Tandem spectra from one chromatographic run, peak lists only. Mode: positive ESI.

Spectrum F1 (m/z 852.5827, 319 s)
380.2984 25
379.2954 100
365.3187 6
362.2892 10
361.2848 56
229.1518 4

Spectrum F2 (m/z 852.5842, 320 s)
380.2989 23
379.2969 100
365.3187 5
362.2860 12
361.2857 43

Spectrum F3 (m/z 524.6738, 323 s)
506.3270 10
367.3046 9
349.2919 8
333.0871 37
267.1501 12
259.0721 8
208.1075 11
201.0614 12
160.0433 100
106.0641 30

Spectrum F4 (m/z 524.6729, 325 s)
398.1850 9
381.1585 8
333.0920 46
259.0739 19
208.1061 13
201.0639 10
191.0841 10
160.0433 100
114.0376 16
106.0653 20

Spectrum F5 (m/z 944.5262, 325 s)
600.4017 14
599.4113 13
442.3752 31
441.3741 100
424.3691 46
423.3647 93
405.3569 13
163.0602 18
159.0274 14
141.0184 22

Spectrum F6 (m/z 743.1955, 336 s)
597.1655 11
462.0905 19
371.2728 10
341.0472 8
221.0764 21
215.1360 10
177.0548 11
151.0752 15
148.0497 13
147.0464 100

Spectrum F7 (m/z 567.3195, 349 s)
339.1625 9
291.0862 9
227.0891 27
226.0874 100
199.0968 10
198.0916 79
191.1087 22
175.0753 9
151.0761 38
116.0720 15

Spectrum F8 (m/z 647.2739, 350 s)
647.2736 37
473.3235 18
443.1833 28
441.1590 19
337.2386 38
327.1343 20
301.1582 12
301.1154 17
299.1396 100
279.2354 14

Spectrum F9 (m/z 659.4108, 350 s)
659.4142 100
657.3490 8
481.3315 17
263.1417 8
249.1572 6
208.9420 6
200.0185 9
199.1421 9
138.1320 7
95.0862 10

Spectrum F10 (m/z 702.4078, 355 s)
587.3500 4
474.2586 9
446.2664 9
361.1676 4
335.1816 4
334.1864 23
333.1814 100
287.1727 14
229.1547 5

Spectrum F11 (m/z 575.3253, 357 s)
399.2486 19
299.1788 28
272.1878 14
271.1790 100
213.1616 11
206.0961 11
199.1834 9
199.0231 12
172.1160 10
158.0956 12

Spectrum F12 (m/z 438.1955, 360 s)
438.2009 100
303.1239 19
252.0823 18
209.1008 20
206.1091 19
197.1351 25
177.0530 18
141.1113 18
108.0886 35
84.0786 18

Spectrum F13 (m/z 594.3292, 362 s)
399.3331 10
337.2746 14
219.1380 9
205.1243 24
191.1059 41
177.0908 17
175.0740 19
151.0749 100
141.0187 14
95.0870 14

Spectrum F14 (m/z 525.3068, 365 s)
297.1500 5
291.1627 4
269.1644 24
266.1712 5
235.1028 5
229.1549 5
185.0779 18
184.0753 100

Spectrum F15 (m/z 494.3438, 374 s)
494.3393 24
334.2440 4
333.2414 26
305.2525 7
185.0763 6
184.0735 100
144.1032 7
123.0435 23
104.1053 10
85.0293 11

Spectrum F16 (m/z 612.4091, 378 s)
482.3374 14
417.3383 16
385.3486 13
383.3259 29
277.0766 20
203.0719 23
177.0900 15
161.0634 15
137.0584 100
109.1017 15

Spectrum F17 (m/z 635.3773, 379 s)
459.3531 14
459.3123 6
458.3318 30
457.3281 100
457.2575 6
405.3188 7
167.0732 6
165.0902 12
135.1170 7
97.0660 7

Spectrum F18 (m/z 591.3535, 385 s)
417.3322 9
373.3150 9
363.2104 14
336.2207 16
335.2129 100
223.1268 10
222.1302 43
189.1591 10
188.1409 40
184.0755 10

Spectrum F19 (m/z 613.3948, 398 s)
419.3491 28
247.0938 24
217.0857 27
199.0233 18
191.1064 32
189.1693 21
175.0746 33
151.0749 100
137.0574 25
123.0413 23

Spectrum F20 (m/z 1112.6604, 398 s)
518.3224 7
497.3452 23
496.3401 100
478.3331 4
184.0717 13

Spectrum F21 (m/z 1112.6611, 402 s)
519.3181 5
518.3244 20
497.3432 26
496.3407 100
184.0659 5

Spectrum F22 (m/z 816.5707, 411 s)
546.3522 14
545.3411 16
544.3329 100
518.3204 10
486.2708 14
485.2625 45
261.1611 10
184.0729 8
165.0911 8
104.1096 43

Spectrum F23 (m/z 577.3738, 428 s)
466.3460 15
301.1398 17
277.0729 22
233.0804 15
203.0687 41
191.1075 17
178.0936 17
177.0911 79
161.0600 50
137.0606 100

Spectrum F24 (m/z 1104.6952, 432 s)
504.3055 7
484.3395 5
483.3220 24
482.3255 100
465.3188 6
464.3234 15
342.3156 5
341.3058 26

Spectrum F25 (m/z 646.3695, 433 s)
646.3646 14
471.3338 7
470.3327 23
469.3315 100
421.3486 7
351.2607 6
335.2155 5
233.1939 6
199.0270 5
141.0181 7

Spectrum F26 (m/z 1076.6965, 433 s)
647.2724 8
483.3252 26
483.2911 9
482.3233 100
482.2665 15
464.3195 16
342.3117 17
341.3001 10
216.0647 8
177.0516 11

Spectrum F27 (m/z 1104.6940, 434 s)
526.2844 4
524.3661 6
483.3260 23
482.3257 100
465.3240 8
464.3115 13
341.3060 16
216.0611 5

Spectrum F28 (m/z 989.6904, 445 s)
546.3525 8
526.3860 4
525.3808 27
524.3712 100
184.0733 11
104.1064 12

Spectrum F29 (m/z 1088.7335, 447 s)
546.3645 6
524.3749 14
468.3477 8
467.3369 47
466.3283 100
430.3681 7
312.3391 9
294.3222 6
238.0367 4
185.0530 5

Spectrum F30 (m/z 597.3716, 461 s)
595.4519 16
403.3606 20
389.3009 20
333.2777 12
189.0529 17
175.1502 9
148.0466 14
147.0447 44
124.0455 13
123.0445 100

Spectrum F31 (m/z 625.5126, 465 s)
623.0334 35
622.0287 100
572.4720 12
557.9979 5
540.0056 13
477.9976 6
475.9848 6
456.9839 6
269.9415 5
165.0928 12

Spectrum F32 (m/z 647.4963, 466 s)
647.4932 100
645.3930 9
469.3631 7
457.3175 7
219.1747 10
199.0205 7
195.1370 10
149.1308 8
123.0540 7
84.0827 7

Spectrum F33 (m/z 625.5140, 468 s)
623.0282 43
622.0272 100
573.4692 11
572.4645 22
540.0108 21
502.3912 13
273.2525 8
177.1626 8
165.0928 28
109.1021 10

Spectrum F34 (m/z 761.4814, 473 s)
761.4854 100
759.4466 13
664.4793 10
646.4099 6
471.3629 8
451.3274 6
338.2285 6
335.2572 9
215.1383 7
184.0742 74

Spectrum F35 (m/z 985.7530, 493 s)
985.7457 100
857.7267 4
622.5275 5
500.3350 4
499.3286 4
497.3857 4
378.0617 4
293.2067 5
277.2156 4
245.1142 5

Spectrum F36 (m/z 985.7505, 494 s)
985.7521 100
982.6553 5
355.2290 4
259.0352 4
202.1204 4
175.0550 4
165.1310 4
129.0546 4
105.0739 4
95.0831 5

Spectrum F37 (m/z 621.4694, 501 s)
621.4648 54
558.0154 22
540.0070 100
477.9879 32
475.9950 25
455.9967 14
415.9668 12
393.9726 20
337.2304 25
245.9423 13

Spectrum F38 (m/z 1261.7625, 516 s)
367.1425 17
366.1394 100
205.0896 4
204.0875 19
186.0742 9

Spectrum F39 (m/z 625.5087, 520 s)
623.4155 8
623.0349 31
622.0320 100
558.0348 5
540.0098 14
477.9961 6
476.0049 4
415.9797 6
391.9776 5
279.2356 8

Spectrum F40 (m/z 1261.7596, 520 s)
367.1442 17
366.1386 100
204.0866 17
186.0754 7

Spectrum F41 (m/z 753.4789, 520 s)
753.4719 25
553.2825 7
492.2580 7
363.2577 8
342.2214 25
341.2183 100
324.1999 10
293.1621 7
237.1883 7
184.0756 17

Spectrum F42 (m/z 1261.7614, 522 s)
367.1423 19
366.1400 100
204.0870 14
186.0780 5

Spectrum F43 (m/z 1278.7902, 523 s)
912.9565 4
367.1447 15
366.1386 100
204.0848 13
186.0743 4

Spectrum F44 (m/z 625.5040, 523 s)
623.4025 11
623.0338 31
622.0299 100
541.0015 5
540.0093 27
415.9743 5
393.9752 8
349.1212 6
290.0057 5
121.1033 5

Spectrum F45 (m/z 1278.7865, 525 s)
572.5196 5
367.1428 15
366.1390 100
366.0819 6
204.0833 11

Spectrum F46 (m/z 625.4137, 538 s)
623.0373 52
622.0297 100
558.0143 11
540.0121 20
477.9888 13
455.9871 8
411.9951 5
289.9427 6
199.0267 8
165.0941 6

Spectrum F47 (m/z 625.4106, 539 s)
623.0357 20
622.0318 100
541.0125 7
540.0092 10
477.9852 6
455.9848 6
353.9556 4
289.9396 5
279.2281 6
277.2148 4

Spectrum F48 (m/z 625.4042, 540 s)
623.0351 38
622.0306 100
559.0184 6
540.9971 6
539.9995 12
477.9784 7
475.9992 11
457.9852 7
254.9315 5
125.0985 7

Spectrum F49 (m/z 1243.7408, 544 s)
649.4509 5
536.4987 8
528.1934 7
368.1504 8
367.1434 13
366.1394 100
205.0822 5
204.0870 33
117.0931 6

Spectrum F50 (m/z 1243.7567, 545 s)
367.1387 14
366.1409 100
204.0887 15

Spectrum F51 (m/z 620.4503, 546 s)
558.0170 35
541.0103 16
540.0040 100
478.9836 15
477.9850 20
475.9932 20
413.9770 20
393.9635 24
331.9578 17
289.9507 15

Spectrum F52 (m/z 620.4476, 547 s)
558.0293 32
540.0036 100
477.9939 56
475.9756 16
456.0016 18
455.9745 11
413.9869 15
393.9683 39
314.9240 11
309.9514 13

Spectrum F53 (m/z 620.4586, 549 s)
540.0089 100
478.0019 33
477.9751 23
475.9971 27
393.9736 30
331.9527 23
264.2612 15
208.0934 16
164.1207 16
93.0727 16

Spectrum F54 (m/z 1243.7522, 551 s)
368.1456 6
367.1432 14
366.1379 100
204.0838 18
186.0733 7

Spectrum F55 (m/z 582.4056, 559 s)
352.2386 7
300.1428 10
299.1410 100
286.1317 20
235.2069 8
221.1517 8
217.1946 6
161.1333 7
145.1055 6
135.1159 6

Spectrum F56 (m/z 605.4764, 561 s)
605.4812 100
603.4805 4
321.2433 15
308.2254 11
307.2263 27
277.1316 5
154.1211 5
151.0771 6
148.0404 4
93.0697 6

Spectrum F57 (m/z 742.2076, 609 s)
737.4916 15
291.2207 28
233.1732 47
215.1628 18
175.1335 100
166.1343 16
159.1326 15
157.1205 40
117.0910 74
115.0749 34

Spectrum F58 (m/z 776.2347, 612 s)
429.0882 33
371.1114 30
360.0302 25
359.0305 40
356.0712 37
355.0718 100
299.0619 49
297.0826 30
281.0479 24
223.0625 37

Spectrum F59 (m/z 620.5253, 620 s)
540.0112 100
477.9844 43
455.9984 37
413.9838 56
393.9790 43
289.8884 38
162.1354 41
159.1176 36
97.0621 37
95.0836 48

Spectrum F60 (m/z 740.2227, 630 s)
505.3386 22
447.3003 30
389.2544 23
291.2151 34
233.1765 85
175.1315 100
157.1225 58
117.0900 51
115.0747 42
99.0792 20

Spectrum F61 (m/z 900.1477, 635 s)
389.2529 25
244.1666 52
233.1729 84
215.1653 31
186.1236 35
175.1329 100
159.1374 32
157.1220 62
117.0927 82
115.0745 26

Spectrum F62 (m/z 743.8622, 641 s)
621.4119 27
389.2545 48
291.2178 28
233.1722 84
186.1284 50
175.1318 68
157.1253 65
117.0912 100
115.0770 30
99.0839 28

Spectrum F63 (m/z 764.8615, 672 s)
505.3386 57
467.3093 69
447.2941 63
438.2809 68
244.1650 90
233.1749 100
215.1475 67
186.1226 55
175.1317 60
117.0927 65

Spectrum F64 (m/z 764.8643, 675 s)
525.3582 63
447.2909 57
438.2924 65
389.2539 62
244.1674 61
233.1745 55
186.1258 98
175.1319 100
157.1218 52
117.0912 78

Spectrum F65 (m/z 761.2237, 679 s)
679.4670 45
447.2920 64
438.2900 48
273.1865 49
233.1765 100
215.1469 67
186.1267 68
175.1345 62
157.1226 71
117.0912 60

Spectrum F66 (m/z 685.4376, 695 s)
685.4371 100
554.3329 3
553.3292 5
552.3465 3
495.1673 3
315.1857 3
292.1055 3
216.9234 6
95.0756 3

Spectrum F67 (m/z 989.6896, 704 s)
989.6957 25
621.4208 17
619.4058 10
327.3817 18
326.3792 100
273.1852 11
244.1635 17
233.1685 12
175.1403 11
157.1227 18

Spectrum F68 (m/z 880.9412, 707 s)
685.4401 47
639.5015 18
226.9558 25
218.9225 37
217.1031 32
216.9237 100
186.1225 21
175.1360 20
157.1243 15
99.0803 22

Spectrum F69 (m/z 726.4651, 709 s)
687.4387 10
686.4365 38
685.4400 100
685.3298 4

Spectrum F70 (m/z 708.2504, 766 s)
706.4825 91
706.1526 100
496.8321 17
467.3038 24
438.7856 20
438.2886 25
380.2452 22
273.1909 19
228.8182 24
117.0909 25

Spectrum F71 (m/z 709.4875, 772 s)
707.4915 19
707.1564 38
706.8302 72
706.4883 100
706.3055 6
706.1577 77
641.5189 7
502.9466 6
393.9592 6
270.9739 6

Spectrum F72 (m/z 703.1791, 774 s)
679.4615 57
563.3770 48
467.3078 51
447.2957 65
438.2856 75
409.2708 64
389.2444 48
380.2483 56
186.1250 100
117.0890 56

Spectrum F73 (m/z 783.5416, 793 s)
780.5786 7
505.3384 5
282.8212 5
186.1016 5
186.0808 5
185.0784 8
184.0733 100
157.0885 7
147.1018 5
131.1010 7

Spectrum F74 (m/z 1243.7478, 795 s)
536.5056 5
367.1466 24
366.1393 100
284.8154 4
204.0890 14
186.0734 10
168.0678 6
162.9034 5

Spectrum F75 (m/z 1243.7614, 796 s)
367.1429 14
366.1395 100
366.0756 6
204.0848 20
186.0810 4

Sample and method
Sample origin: Mus musculus
Acquired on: maXis
Study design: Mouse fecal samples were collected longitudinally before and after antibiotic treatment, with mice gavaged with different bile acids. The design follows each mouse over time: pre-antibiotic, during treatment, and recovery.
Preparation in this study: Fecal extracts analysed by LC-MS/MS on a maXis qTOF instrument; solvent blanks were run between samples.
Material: feces
Treatment: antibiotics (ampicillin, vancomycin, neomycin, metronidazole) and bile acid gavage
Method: maXis qTOF, LC-MS/MS
Time: week 2, t=0
Project: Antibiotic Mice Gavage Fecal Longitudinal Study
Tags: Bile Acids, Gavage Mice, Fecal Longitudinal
